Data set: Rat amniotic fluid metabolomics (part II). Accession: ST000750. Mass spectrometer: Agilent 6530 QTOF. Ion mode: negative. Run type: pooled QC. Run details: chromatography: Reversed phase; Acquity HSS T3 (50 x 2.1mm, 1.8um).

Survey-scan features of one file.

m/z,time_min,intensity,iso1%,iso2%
424.246,21.59,1.1e3,-,-
562.314,21.60,3.4e3,32,-
586.315,21.60,2.1e3,-,-
233.862,21.60,1.6e3,-,-
438.267,21.61,1.5e3,35,-
372.901,21.62,1.6e3,-,-
280.120,21.62,9.6e2,-,-
294.885,21.63,9.6e2,-,-
269.212,21.64,2.1e3,-,-
311.220,21.64,1.3e3,-,-
528.286,21.65,2.7e3,26,33
606.302,21.65,1.5e3,-,-
271.836,21.65,1.1e3,-,-
277.148,21.66,1.6e3,-,-
527.195,21.66,1.2e3,-,-
146.929,21.67,1.9e3,-,-
659.145,21.67,1.3e3,51,-
260.909,21.67,9.8e2,-,-
450.263,21.69,1.9e3,-,-
397.239,21.70,4.1e3,29,-
102.952,21.70,3.4e3,-,-
190.928,21.71,1.1e3,-,-
284.877,21.71,1.0e3,-,-
198.931,21.72,1.7e3,-,-
184.914,21.73,1.4e3,-,-
383.230,21.74,2.0e3,-,-
246.886,21.74,1.1e3,-,-
367.244,21.74,1.8e3,-,-
319.227,21.75,1.9e3,-,-
280.126,21.75,1.1e3,-,-
299.096,21.76,3.1e3,-,-
329.129,21.76,3.0e3,-,-
102.949,21.76,3.0e3,-,-
328.098,21.76,2.6e3,-,-
267.157,21.76,2.1e3,23,-
318.070,21.76,1.8e3,-,-
397.115,21.76,1.8e3,-,-
654.304,21.76,1.4e3,-,-
309.166,21.76,1.0e3,-,-
379.256,21.77,2.6e3,-,-
329.125,21.77,2.3e3,-,-
576.288,21.77,2.2e3,32,45
446.230,21.77,1.2e3,-,-
449.254,21.77,1.0e3,-,-
552.286,21.78,3.5e3,29,38
414.888,21.78,9.9e2,-,-
498.263,21.79,4.1e3,27,-
630.302,21.79,2.1e3,35,-
553.289,21.79,1.2e3,-,-
556.325,21.79,1.1e3,-,-
284.225,21.79,2.1e3,-,-
410.270,21.80,4.0e3,27,-
102.953,21.80,3.2e3,-,-
383.256,21.80,2.4e3,-,-
474.263,21.80,2.2e3,-,-
366.210,21.81,3.1e3,-,-
243.197,21.81,2.8e3,22,-
285.243,21.81,2.8e3,19,-
526.315,21.81,2.1e3,27,-
279.869,21.81,1.4e3,-,-
235.171,21.82,2.7e3,-,-
424.285,21.82,2.6e3,36,-
295.227,21.82,1.5e3,-,-
495.279,21.82,1.4e3,-,-
610.246,21.83,3.3e3,-,-
668.272,21.83,3.0e3,42,-
596.273,21.83,2.9e3,-,-
624.265,21.83,2.5e3,42,-
205.840,21.83,2.3e3,-,-
160.842,21.83,2.2e3,-,-
598.273,21.83,1.2e3,-,-
365.140,21.83,1.2e3,-,-
664.258,21.83,1.1e3,-,-
804.247,21.83,1.1e3,-,-
742.274,21.83,9.3e2,-,-
269.842,21.83,9.3e2,-,-
607.304,21.84,2.8e3,-,-
269.211,21.84,2.2e3,-,-
201.889,21.84,1.8e3,-,-
478.293,21.84,1.6e3,-,-
658.244,21.84,9.4e2,-,-
269.214,21.84,1.7e3,-,-
215.873,21.84,1.0e3,-,-
297.238,21.85,3.9e3,26,-
269.838,21.85,1.6e3,-,-
153.869,21.85,1.1e3,-,-
293.211,21.87,2.9e3,-,-
311.171,21.87,1.0e3,-,-
162.932,21.87,1.0e3,-,-
585.343,21.89,5.0e3,43,-
621.319,21.89,2.8e3,47,44
429.297,21.89,2.6e3,32,-
475.306,21.89,2.4e3,-,-
674.290,21.90,2.3e3,-,-
736.258,21.90,1.5e3,-,-
611.250,21.90,1.4e3,-,-
135.898,21.90,1.2e3,-,-
271.835,21.90,1.2e3,-,-
541.325,21.90,1.0e3,-,-
184.910,21.91,1.0e3,-,-
235.858,21.92,1.2e3,-,-
114.934,21.93,1.6e3,-,-
249.149,21.93,1.3e3,-,-
260.910,21.93,1.1e3,-,-
246.890,21.93,9.3e2,-,-
215.870,21.94,1.2e3,-,-
542.292,21.94,1.0e3,-,-
477.320,21.94,3.8e3,-,-
431.316,21.94,2.4e3,35,-
694.287,21.94,2.2e3,42,-
650.276,21.94,1.8e3,38,-
622.291,21.94,1.7e3,-,-
700.306,21.94,1.4e3,-,-
203.885,21.94,1.2e3,-,-
762.274,21.94,1.1e3,-,-
636.261,21.95,1.8e3,50,27
281.863,21.95,9.7e2,-,-
163.897,21.96,5.1e3,-,-
162.839,21.96,2.1e3,-,-
155.002,21.96,1.3e3,-,-
599.362,21.96,1.3e3,37,-
718.286,21.97,4.0e3,34,-
660.260,21.97,3.7e3,45,-
674.277,21.97,3.3e3,47,-
646.288,21.97,2.9e3,37,47
724.303,21.97,2.7e3,-,-
516.287,21.97,2.1e3,35,56
233.861,21.97,1.7e3,-,-
714.272,21.97,1.6e3,-,-
594.300,21.97,1.3e3,-,-
583.328,21.97,1.2e3,-,-
708.256,21.97,1.2e3,56,71
854.268,21.97,1.1e3,53,-
190.926,21.97,9.2e2,-,-
602.302,21.98,2.3e3,39,-
786.274,21.98,1.8e3,58,-
680.316,21.98,1.5e3,-,-
269.842,21.98,1.1e3,-,-
792.286,21.98,9.6e2,-,-
742.270,21.98,9.4e2,-,-
121.905,21.99,1.5e3,-,-
243.890,21.99,1.0e3,-,-
600.203,21.99,2.1e3,45,-
630.236,21.99,1.4e3,40,-
119.908,22.00,4.0e3,-,-
568.265,22.00,3.8e3,31,-
592.265,22.00,3.7e3,31,-
558.235,22.00,1.4e3,-,-
582.236,22.00,1.3e3,-,-
624.206,22.01,2.0e3,48,-
654.235,22.01,1.8e3,-,-
380.261,22.01,1.7e3,-,-
175.955,22.01,1.1e3,-,-
255.230,22.01,1.0e3,-,-
502.145,22.02,1.1e3,-,-
215.871,22.02,1.1e3,-,-
233.860,22.03,1.3e3,-,-
313.240,22.03,1.2e3,-,-
311.169,22.04,2.2e3,-,-
166.923,22.04,1.6e3,-,-
260.907,22.04,1.1e3,-,-
365.232,22.04,1.5e3,-,-
953.538,22.04,1.3e3,-,-
269.212,22.05,3.1e3,18,-
888.561,22.05,1.0e3,-,-
502.153,22.05,9.1e2,-,-
636.259,22.07,4.4e3,44,17
694.287,22.07,3.6e3,40,-
622.291,22.07,2.6e3,32,-
786.274,22.07,2.5e3,51,17
700.307,22.07,2.4e3,32,-
762.275,22.07,1.8e3,36,-
684.262,22.07,1.4e3,41,45
714.272,22.07,1.2e3,39,61
830.264,22.07,1.0e3,-,-
650.278,22.08,3.9e3,41,-
724.306,22.08,3.6e3,37,-
646.290,22.08,3.1e3,38,55
504.308,22.08,2.4e3,31,-
818.589,22.08,1.7e3,43,-
736.259,22.08,1.4e3,-,-
708.261,22.08,1.3e3,46,52
605.306,22.08,1.0e3,43,-
151.039,22.08,1.0e3,-,-
426.172,22.08,9.4e2,-,-
842.590,22.09,3.4e3,67,19
382.182,22.09,1.9e3,-,-
301.264,22.09,1.6e3,-,-
386.196,22.09,1.5e3,-,-
742.275,22.09,1.4e3,41,-
380.269,22.09,1.3e3,-,-
225.186,22.09,9.8e2,-,-
792.285,22.09,9.4e2,54,-
672.279,22.09,9.3e2,53,-
602.302,22.09,4.8e3,40,43
528.309,22.09,4.1e3,33,-
680.317,22.09,2.3e3,41,-
403.212,22.09,1.3e3,-,-
283.262,22.09,9.2e2,-,-
544.273,22.10,1.4e3,-,-
